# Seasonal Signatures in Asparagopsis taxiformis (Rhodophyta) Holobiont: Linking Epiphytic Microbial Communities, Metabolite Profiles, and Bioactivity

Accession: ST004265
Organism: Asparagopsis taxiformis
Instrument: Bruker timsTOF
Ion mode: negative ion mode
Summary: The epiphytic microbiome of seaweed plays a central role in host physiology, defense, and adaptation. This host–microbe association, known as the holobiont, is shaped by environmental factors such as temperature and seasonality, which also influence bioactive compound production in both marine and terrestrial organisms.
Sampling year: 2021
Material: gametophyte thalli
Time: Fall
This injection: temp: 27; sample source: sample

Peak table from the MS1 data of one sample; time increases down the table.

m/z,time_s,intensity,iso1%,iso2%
344.7809,57,1.5e3,-,-
442.6606,59,1.2e3,-,-
286.7395,62,2.1e3,-,-
179.8443,67,1.1e3,-,-
304.7865,71,1.3e3,-,-
255.2334,77,1.3e3,-,-
228.9319,87,1.2e3,-,-
346.7782,90,1.2e3,-,-
176.9360,91,1.5e3,-,-
228.9318,95,1.4e3,-,-
360.8197,96,1.8e3,-,-
201.0256,97,2.9e3,-,-
344.7807,97,1.3e3,-,-
230.8713,98,1.5e3,-,-
318.7412,99,2.2e3,-,-
296.8239,111,1.3e3,-,-
174.9924,112,1.2e3,-,-
255.2331,114,1.4e3,-,-
230.8710,114,1.3e3,-,-
320.7392,124,2.0e3,-,-
176.9359,132,1.4e3,-,-
296.8230,141,1.5e3,-,-
220.8302,148,1.3e3,-,-
194.9059,151,2.5e3,-,-
234.9761,153,1.2e3,-,-
255.2328,166,1.5e3,-,-
176.9357,169,1.7e3,-,-
140.9192,173,1.6e3,-,-
117.9286,174,1.4e3,-,-
188.9054,187,1.6e3,-,-
232.8682,188,1.8e3,-,-
286.7395,188,1.4e3,-,-
344.7808,194,1.1e3,-,-
220.8298,204,1.9e3,-,-
141.0170,206,2.7e3,-,-
230.8310,207,1.3e3,-,-
222.9150,223,1.8e3,-,-
294.9040,223,1.7e3,-,-
254.9466,225,1.6e3,-,-
188.9056,226,1.3e3,-,-
278.8150,232,2.0e3,-,-
277.8218,237,2.7e3,-,-
372.8227,241,1.2e3,-,-
292.8467,243,1.2e3,-,-
334.8965,247,1.8e3,-,-
224.8755,248,1.2e3,-,-
226.8737,260,1.6e3,-,-
138.0560,261,2.1e3,-,-
220.8316,267,1.1e3,-,-
328.7817,271,1.4e3,-,-
286.7705,272,3.0e3,-,-
292.8460,272,1.4e3,-,-
290.8469,274,1.3e3,-,-
438.7305,276,2.5e3,-,-
440.7286,276,2.0e3,-,-
280.8280,277,2.3e3,-,-
188.9055,284,1.5e3,-,-
288.7894,284,1.3e3,-,-
342.7822,284,1.2e3,-,-
144.9648,286,1.6e3,-,-
242.1763,288,2.5e3,-,-
288.7367,288,1.9e3,-,-
118.8906,290,1.8e3,-,-
286.7381,292,3.1e3,-,-
374.7287,292,2.1e3,-,-
372.7316,292,1.9e3,-,-
386.7448,292,1.2e3,-,-
195.1389,293,2.6e3,-,-
388.7436,293,1.9e3,-,-
182.8856,293,1.5e3,-,-
138.8753,295,1.4e3,-,-
558.5624,295,1.3e3,-,-
142.9173,296,3.4e3,-,-
388.8253,297,2.1e3,-,-
145.0141,297,1.4e3,-,-
184.8833,299,2.3e3,-,-
169.1233,300,2.5e3,-,-
386.8272,301,1.3e3,-,-
181.8423,303,2.0e3,-,-
140.9193,304,3.4e3,-,-
376.8334,306,2.7e3,-,-
296.6879,306,2.6e3,-,-
144.9647,306,1.7e3,-,-
342.7824,306,1.3e3,-,-
372.8376,307,2.8e3,-,-
288.7322,307,1.7e3,-,-
340.9860,307,1.2e3,-,-
346.7786,309,3.4e3,-,-
162.9198,309,1.3e3,-,-
548.6854,309,1.3e3,-,-
333.0537,310,3.1e3,-,-
124.9246,310,2.9e3,-,-
126.9221,310,2.9e3,-,-
331.0559,310,2.4e3,-,-
299.0447,310,2.0e3,-,-
294.6894,310,1.8e3,-,-
221.1185,312,2.5e3,-,-
171.1028,312,2.2e3,-,-
298.6861,312,2.1e3,-,-
242.8303,312,1.8e3,-,-
